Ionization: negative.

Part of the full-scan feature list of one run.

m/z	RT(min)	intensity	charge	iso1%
476.781	6.00	4.0e3	-	-
476.623	6.00	3.7e3	-	-
476.435	6.00	2.4e3	-	-
953.230	6.00	1.6e3	1	41
1006.145	6.00	1.1e3	1	43
556.072	6.00	6.9e2	1	23
479.125	6.00	5.4e2	-	-
873.278	6.00	2.1e2	1	49
1454.319	6.00	1.2e2	1	53
248.852	6.00	9.6e1	-	-
1483.275	6.01	4.4e2	1	139
975.212	6.01	3.3e2	1	45
998.290	6.01	2.4e2	1	44
475.893	6.01	2.4e2	-	-
577.037	6.01	1.2e2	-	-
991.198	6.01	1.1e2	1	48
477.673	6.01	9.7e1	-	-
1004.154	6.01	9.5e1	1	44
969.226	6.02	1.1e2	-	-
978.198	6.03	1.5e2	-	-
547.048	6.04	1.2e2	-	-
575.034	6.05	5.4e2	-	-
492.106	6.07	1.8e3	1	21
430.127	6.07	1.3e2	-	-
430.121	6.10	1.2e2	-	-
591.175	6.20	2.8e2	-	-
519.320	6.28	1.3e2	-	-
444.140	6.82	1.4e2	-	-
562.103	8.03	9.8e1	-	-
530.093	8.96	3.6e2	1	29
236.110	9.10	1.0e2	-	-
530.094	9.13	1.8e2	-	-
485.291	13.53	9.8e1	-	-
485.290	13.69	9.5e1	-	-
395.265	15.23	2.7e2	1	30
795.532	15.33	1.4e2	1	61
117.930	15.34	1.2e2	-	-
116.927	15.36	4.7e2	-	-
200.859	15.36	1.0e2	-	-
199.855	15.37	1.3e2	-	-
